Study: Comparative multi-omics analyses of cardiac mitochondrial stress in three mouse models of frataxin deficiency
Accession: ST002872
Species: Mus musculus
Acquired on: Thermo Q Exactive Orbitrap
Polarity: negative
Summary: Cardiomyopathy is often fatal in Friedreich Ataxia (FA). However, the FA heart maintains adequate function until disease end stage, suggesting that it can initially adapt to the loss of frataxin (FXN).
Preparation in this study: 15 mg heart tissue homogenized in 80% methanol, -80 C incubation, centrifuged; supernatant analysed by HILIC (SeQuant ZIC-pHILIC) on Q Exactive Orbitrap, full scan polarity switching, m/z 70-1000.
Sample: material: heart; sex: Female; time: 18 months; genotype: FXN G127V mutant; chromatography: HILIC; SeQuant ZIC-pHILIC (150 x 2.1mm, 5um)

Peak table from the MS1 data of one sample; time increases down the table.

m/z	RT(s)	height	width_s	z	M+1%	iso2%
111.045	681	2.6e4	79	-	-	-
168.066	681	1.9e4	5	-	-	-
149.010	681	1.6e4	7	-	-	-
110.044	681	1.4e4	23	-	-	-
106.005	682	1.2e5	110	-	-	-
635.143	682	1.0e5	10	-	-	-
675.121	682	7.7e4	15	1	33	-
123.902	682	7.5e4	96	-	-	-
218.006	682	3.6e4	55	-	-	-
404.054	682	2.6e4	16	-	-	-
250.145	682	1.5e4	6	-	-	-
185.045	682	1.4e4	13	-	-	-
110.008	684	1.0e5	149	-	-	-
135.050	684	8.1e4	216	-	-	-
338.066	684	5.1e4	23	-	-	-
503.112	684	4.6e4	10	-	-	-
174.017	684	3.7e4	13	-	-	-
697.103	684	2.5e4	11	-	-	-
181.091	684	1.8e4	7	-	-	-
475.112	685	8.5e4	10	-	-	-
488.162	685	6.5e4	7	-	-	-
497.094	685	5.3e4	11	-	-	-
87.045	685	4.6e4	22	-	-	-
267.066	685	2.8e4	15	-	-	-
424.033	685	2.7e4	12	-	-	-
156.001	685	2.5e4	78	-	-	-
118.030	685	1.4e4	11	-	-	-
193.035	686	4.3e4	17	-	-	-
204.030	686	2.6e4	57	-	-	-
281.027	686	2.5e4	12	-	-	-
191.035	686	2.4e4	24	-	-	-
247.093	686	2.4e4	7	-	-	-
114.002	686	2.0e4	21	-	-	-
135.056	686	2.0e4	38	-	-	-
137.011	686	1.9e4	16	-	-	-
137.003	686	1.8e4	10	-	-	-
268.086	687	7.7e4	11	-	-	-
304.079	687	5.7e4	9	-	-	-
128.030	687	4.9e4	25	-	-	-
169.062	687	4.2e4	51	-	-	-
413.081	687	4.1e4	12	-	-	-
334.071	687	3.1e4	11	-	-	-
128.072	687	2.4e4	67	-	-	-
196.061	687	2.2e4	86	-	-	-
211.001	687	2.0e4	10	-	-	-
493.109	688	1.1e5	15	1	19	-
515.091	688	1.1e5	15	1	26	-
128.030	688	7.1e4	39	-	-	-
145.805	688	5.7e4	12	-	-	-
180.030	688	4.5e4	70	-	-	-
146.289	688	4.1e4	11	-	-	-
100.040	688	3.8e4	389	-	-	-
126.003	688	2.7e4	16	-	-	-
130.014	688	1.7e4	7	-	-	-
146.057	690	9.9e4	8	-	-	-
317.057	690	9.0e4	11	-	-	-
244.014	690	7.9e4	16	-	-	-
478.099	690	5.6e4	11	-	-	-
201.981	690	5.4e4	13	-	-	-
337.051	690	4.9e4	11	-	-	-
139.051	690	4.1e4	418	-	-	-
423.030	690	2.7e4	27	-	-	-
152.071	690	2.3e4	20	-	-	-
153.056	690	2.1e4	38	-	-	-
97.029	690	2.0e4	16	-	-	-
198.041	690	2.0e4	10	-	-	-
266.005	691	5.8e4	11	-	-	-
484.117	691	4.5e4	9	-	-	-
500.080	691	4.3e4	10	-	-	-
152.002	691	4.2e4	13	-	-	-
185.057	691	3.8e4	13	-	-	-
486.092	691	3.7e4	7	-	-	-
293.042	691	3.4e4	11	-	-	-
331.055	691	3.3e4	11	-	-	-
464.110	691	3.2e4	6	-	-	-
129.032	691	3.2e4	28	-	-	-
537.072	691	3.1e4	15	-	-	-
329.112	691	3.1e4	11	-	-	-
145.618	691	3.0e4	8	-	-	-
335.065	691	2.8e4	15	-	-	-
220.028	691	2.8e4	10	-	-	-
121.040	691	2.7e4	94	-	-	-
232.082	691	2.6e4	21	-	-	-
146.475	691	2.6e4	6	-	-	-
357.134	691	2.3e4	8	-	-	-
253.057	691	2.0e4	15	-	-	-
353.037	691	1.6e4	6	-	-	-
244.022	692	8.2e4	15	-	-	-
353.028	692	5.7e4	13	-	-	-
455.095	692	5.7e4	10	-	-	-
228.036	692	5.0e4	16	-	-	-
359.045	692	4.7e4	9	-	-	-
650.214	692	4.3e4	7	-	-	-
704.109	692	3.1e4	12	-	-	-
245.078	692	2.5e4	7	-	-	-
227.960	692	2.0e4	7	-	-	-
108.996	692	1.6e4	5	-	-	-
183.971	693	1.0e5	15	-	-	-
146.055	693	9.7e4	15	-	-	-
146.062	693	7.0e4	11	-	-	-
99.045	693	3.4e4	72	-	-	-
171.006	693	2.8e4	7	-	-	-
138.028	693	2.6e4	63	-	-	-
506.098	693	2.6e4	9	-	-	-
138.982	693	2.3e4	12	-	-	-
203.067	693	2.3e4	13	-	-	-
416.141	694	9.7e4	9	-	-	-
302.055	694	4.8e4	11	-	-	-
204.004	694	4.0e4	17	-	-	-
234.098	694	3.1e4	93	-	-	-
153.067	694	2.8e4	90	-	-	-
231.023	694	2.4e4	7	-	-	-
159.103	694	2.4e4	90	-	-	-
162.056	694	2.2e4	15	-	-	-
143.054	694	1.9e4	5	-	-	-
634.153	696	7.1e4	7	-	-	-
766.106	696	6.4e4	15	-	-	-
337.078	696	4.1e4	12	-	-	-
173.045	696	3.8e4	65	-	-	-
124.051	696	3.7e4	415	-	-	-
269.088	696	3.1e4	25	-	-	-
192.030	696	3.0e4	45	-	-	-
788.089	696	2.5e4	11	-	-	-
158.126	696	1.7e4	16	-	-	-
148.043	696	1.6e4	16	-	-	-
97.041	696	1.5e4	24	-	-	-
232.094	697	2.6e4	9	-	-	-
190.026	697	2.5e4	36	-	-	-
180.066	697	2.5e4	62	-	-	-
168.066	697	2.5e4	60	-	-	-
323.047	698	7.6e4	6	-	-	-
294.083	698	4.7e4	6	-	-	-
115.023	698	2.7e4	44	-	-	-
317.030	698	2.7e4	5	-	-	-
441.079	698	2.6e4	8	-	-	-
251.052	699	9.6e4	17	-	-	-
487.100	699	9.1e4	11	-	-	-
224.044	699	4.2e4	14	-	-	-
450.068	699	3.8e4	6	-	-	-
456.085	699	3.1e4	8	-	-	-
149.035	699	1.5e4	9	-	-	-
128.019	699	1.5e4	26	-	-	-
620.137	701	1.2e5	10	1	25	-
267.072	701	9.2e4	15	-	-	-
402.125	701	7.9e4	11	-	-	-
230.007	701	3.3e4	15	-	-	-
171.139	701	3.0e4	119	-	-	-
461.096	701	2.2e4	10	-	-	-
169.025	701	1.2e4	6	-	-	-
501.075	702	6.2e4	16	-	-	-
479.093	702	4.5e4	14	-	-	-
213.017	702	2.7e4	14	-	-	-
661.128	702	2.3e4	11	-	-	-
145.041	702	2.1e4	28	-	-	-
259.057	702	2.0e4	8	-	-	-
343.118	702	2.0e4	13	-	-	-
182.009	702	1.9e4	29	-	-	-
151.026	702	1.7e4	13	-	-	-
172.025	702	1.5e4	21	-	-	-
143.976	703	6.8e4	14	1	19	-
265.068	703	6.7e4	11	-	-	-
138.031	703	5.6e4	389	-	-	-
642.119	703	4.4e4	9	-	-	-
303.024	703	3.8e4	14	-	-	-
279.027	703	3.5e4	18	-	-	-
231.062	704	1.1e5	14	-	-	-
289.026	704	7.2e4	13	-	-	-
115.921	704	7.0e4	15	-	-	-
185.082	704	3.9e4	418	-	-	-
154.026	704	3.8e4	41	-	-	-
420.075	704	3.1e4	9	-	-	-
444.045	704	3.0e4	9	-	-	-
190.051	704	2.0e4	50	-	-	-
144.045	704	1.6e4	35	-	-	-
126.003	704	1.6e4	8	-	-	-
171.030	704	1.5e4	9	-	-	-
141.067	704	1.3e4	14	-	-	-
132.037	706	1.1e5	16	-	-	-
231.955	706	8.8e4	14	-	-	-
436.052	706	7.6e4	11	-	-	-
132.022	706	6.2e4	14	-	-	-
132.015	706	2.9e4	10	-	-	-
131.823	706	2.8e4	11	-	-	-
146.013	706	2.4e4	65	-	-	-
140.072	706	2.3e4	57	-	-	-
480.015	706	2.1e4	8	-	-	-
163.061	706	2.0e4	15	-	-	-
188.035	706	2.0e4	26	-	-	-
125.900	706	1.9e4	22	-	-	-
309.032	707	1.0e5	14	-	-	-
287.038	707	7.2e4	14	-	-	-
110.985	707	5.6e4	14	-	-	-
464.051	707	4.1e4	11	-	-	-
132.020	707	3.4e4	13	-	-	-
150.042	707	2.7e4	61	-	-	-
442.056	707	1.8e4	10	-	-	-
185.045	707	1.4e4	20	-	-	-
181.091	707	1.4e4	10	-	-	-
113.027	707	1.3e4	6	-	-	-
229.998	708	7.3e4	17	-	-	-
636.198	708	5.7e4	15	-	-	-
214.021	708	5.5e4	17	-	-	-
128.031	708	5.3e4	15	-	-	-
141.019	708	5.3e4	27	-	-	-
458.033	708	3.6e4	11	-	-	-
303.015	708	3.4e4	11	-	-	-
468.129	708	2.5e4	13	-	-	-
116.043	708	1.8e4	20	-	-	-
173.118	708	1.7e4	10	-	-	-
112.056	708	1.7e4	42	-	-	-
154.012	710	8.0e4	17	-	-	-
251.989	710	6.4e4	17	-	-	-
331.013	710	4.9e4	13	-	-	-
324.996	710	3.4e4	13	-	-	-
309.019	710	3.0e4	13	-	-	-
274.105	710	2.8e4	11	-	-	-
177.048	710	2.4e4	26	-	-	-
109.008	710	1.9e4	12	-	-	-
483.078	710	1.7e4	11	-	-	-
247.971	710	1.6e4	9	-	-	-
143.021	710	1.4e4	13	-	-	-
236.015	711	8.7e4	9	-	-	-
261.073	711	4.8e4	13	-	-	-
189.989	711	4.3e4	10	-	-	-
230.022	711	3.2e4	19	-	-	-
253.093	711	1.9e4	49	-	-	-
129.970	711	1.9e4	21	-	-	-
185.057	711	1.8e4	33	-	-	-
143.054	711	1.5e4	6	-	-	-
197.057	711	1.4e4	15	-	-	-
222.028	711	1.4e4	10	-	-	-
134.894	712	8.2e4	29	-	-	-
217.008	712	5.5e4	12	-	-	-
162.041	712	4.5e4	14	-	-	-
503.162	712	2.5e4	17	-	-	-
130.061	712	1.7e4	9	-	-	-
213.026	712	1.7e4	15	-	-	-
194.906	713	1.0e5	17	-	-	-
225.062	713	9.5e4	15	-	-	-
247.049	713	8.4e4	15	-	-	-
127.999	713	6.2e4	36	-	-	-
242.052	713	5.8e4	8	-	-	-
116.972	713	3.2e4	14	-	-	-
312.002	713	3.1e4	9	-	-	-
563.182	713	2.8e4	27	-	-	-
223.020	713	2.8e4	8	-	-	-
136.891	713	2.7e4	24	-	-	-
278.981	713	2.7e4	8	-	-	-
139.023	713	2.3e4	377	-	-	-
243.062	713	2.1e4	42	-	-	-
132.982	713	1.9e4	38	-	-	-
192.958	713	1.6e4	7	-	-	-
116.929	715	8.9e4	14	-	-	-
326.026	715	8.9e4	5	-	-	-
174.992	715	6.8e4	81	-	-	-
150.001	715	3.8e4	26	-	-	-
299.006	715	2.6e4	7	-	-	-
428.058	715	2.6e4	7	-	-	-
203.067	715	1.9e4	14	-	-	-
109.008	715	1.8e4	12	-	-	-
324.087	716	5.3e4	9	-	-	-
326.961	716	4.2e4	5	-	-	-
191.035	716	2.1e4	40	-	-	-
169.098	716	1.7e4	18	-	-	-
193.024	716	1.7e4	12	-	-	-
480.112	717	8.4e4	6	-	-	-
270.102	717	6.5e4	93	-	-	-
351.070	717	6.4e4	8	-	-	-
212.962	717	4.3e4	9	-	-	-
178.050	717	4.1e4	163	-	-	-
560.080	717	4.0e4	12	-	-	-
335.012	717	3.3e4	19	-	-	-
122.976	717	1.9e4	13	-	-	-
137.967	717	1.6e4	11	-	-	-
128.042	717	1.6e4	8	-	-	-
205.072	717	1.4e4	10	-	-	-
183.041	717	1.3e4	9	-	-	-
170.998	719	1.1e5	6	-	-	-
300.049	719	8.1e4	23	-	-	-
554.114	719	7.4e4	6	-	-	-
154.026	719	4.3e4	85	-	-	-
101.036	719	4.1e4	378	-	-	-
281.045	719	3.4e4	10	-	-	-
234.002	719	3.4e4	15	-	-	-
228.965	719	3.1e4	18	-	-	-
472.062	719	2.5e4	13	-	-	-
675.175	719	2.3e4	6	-	-	-
311.015	719	2.1e4	15	-	-	-
486.043	719	2.1e4	17	-	-	-
180.041	719	1.7e4	13	-	-	-
119.025	719	1.6e4	62	-	-	-
241.217	719	1.5e4	18	-	-	-
518.069	720	9.7e4	14	-	-	-
478.090	720	5.9e4	14	-	-	-
366.966	720	4.7e4	10	-	-	-
261.001	720	4.1e4	11	-	-	-
423.007	720	3.9e4	14	-	-	-
268.937	720	3.6e4	11	-	-	-
558.997	720	2.9e4	13	-	-	-
239.140	720	2.4e4	14	-	-	-
202.987	720	2.4e4	45	-	-	-
379.028	720	2.3e4	8	-	-	-
165.056	720	2.1e4	19	-	-	-
386.984	720	2.0e4	11	-	-	-
92.034	720	1.5e4	18	-	-	-
71.014	721	6.9e4	38	-	-	-
258.038	721	6.8e4	11	-	-	-
506.021	721	5.5e4	13	-	-	-
384.976	721	5.2e4	10	-	-	-
116.983	721	4.5e4	19	-	-	-
709.030	721	4.2e4	9	-	-	-
390.044	721	3.8e4	11	-	-	-
260.089	721	3.6e4	13	-	-	-
468.033	721	3.3e4	11	-	-	-
382.048	721	3.1e4	9	-	-	-
164.994	721	3.0e4	64	-	-	-
217.119	721	2.7e4	9	-	-	-
256.236	721	2.5e4	85	-	-	-
348.909	721	2.2e4	10	-	-	-
296.022	721	2.2e4	21	-	-	-
371.019	721	2.1e4	9	-	-	-
149.036	721	2.0e4	22	-	-	-
137.003	721	1.9e4	50	-	-	-
731.011	721	1.9e4	8	-	-	-
154.993	721	1.8e4	40	-	-	-
119.030	721	1.7e4	35	-	-	-
136.991	721	1.6e4	11	-	-	-
347.038	722	1.0e5	10	-	-	-
268.983	722	6.9e4	18	-	-	-
271.931	722	5.7e4	14	-	-	-
157.014	722	3.4e4	17	-	-	-
475.062	722	2.0e4	5	-	-	-
114.003	722	1.8e4	52	-	-	-
85.757	722	1.7e4	5	-	-	-
148.023	722	1.5e4	9	-	-	-
211.001	724	4.1e4	19	-	-	-
573.039	724	3.6e4	5	-	-	-
281.031	724	3.1e4	14	-	-	-
678.034	724	2.5e4	5	-	-	-
119.039	724	1.8e4	52	-	-	-
267.990	724	1.7e4	6	-	-	-
105.038	724	1.7e4	11	-	-	-
334.007	725	7.6e4	17	-	-	-
154.014	725	6.2e4	357	-	-	-
328.995	725	4.4e4	17	-	-	-
595.022	725	3.6e4	9	-	-	-
538.978	725	3.1e4	8	-	-	-
154.975	725	2.4e4	13	-	-	-
163.051	725	2.3e4	66	-	-	-
310.994	725	2.2e4	6	-	-	-
326.989	725	2.1e4	9	-	-	-
125.900	725	1.8e4	18	-	-	-
237.098	725	1.7e4	11	-	-	-
157.033	725	1.5e4	12	-	-	-
529.117	726	1.1e5	13	1	21	-
347.058	726	9.4e4	13	1	27	-
415.041	726	4.7e4	13	-	-	-
132.049	726	3.9e4	51	-	-	-
192.066	726	2.6e4	69	-	-	-
131.054	726	2.3e4	37	-	-	-
114.030	726	2.0e4	52	-	-	-
121.004	726	1.7e4	21	-	-	-
185.045	726	1.7e4	6	-	-	-
197.045	726	1.6e4	26	-	-	-
110.044	726	1.6e4	9	-	-	-
152.072	726	1.5e4	24	-	-	-
448.113	727	7.2e4	15	-	-	-
117.039	727	3.4e4	112	-	-	-
730.078	727	2.2e4	6	-	-	-
404.060	727	1.8e4	6	-	-	-
163.061	727	1.7e4	28	-	-	-
222.015	729	5.4e4	27	-	-	-
171.041	729	3.4e4	23	-	-	-
485.058	729	3.3e4	8	-	-	-
118.041	729	2.3e4	60	-	-	-
273.966	729	1.8e4	6	-	-	-
143.021	729	1.4e4	15	-	-	-
182.013	730	7.5e4	14	-	-	-
127.999	730	5.5e4	13	-	-	-
174.034	730	3.7e4	12	-	-	-
554.055	730	2.5e4	5	-	-	-
171.030	730	1.9e4	76	-	-	-
125.047	730	1.4e4	19	-	-	-
313.044	731	9.2e4	12	-	-	-
150.001	731	3.9e4	13	-	-	-
128.031	731	3.7e4	21	-	-	-
250.973	731	2.8e4	17	-	-	-
332.075	731	2.5e4	14	-	-	-
125.900	731	2.2e4	8	-	-	-
440.047	731	1.9e4	5	-	-	-
337.055	731	1.8e4	8	-	-	-
234.026	731	1.8e4	8	-	-	-
128.042	731	1.6e4	12	-	-	-
366.068	733	4.1e4	12	-	-	-
404.024	733	4.0e4	9	-	-	-
351.047	734	2.6e4	9	-	-	-
177.034	734	2.3e4	17	-	-	-
211.026	734	2.3e4	5	-	-	-
136.892	734	2.2e4	23	-	-	-
219.978	734	1.9e4	8	-	-	-
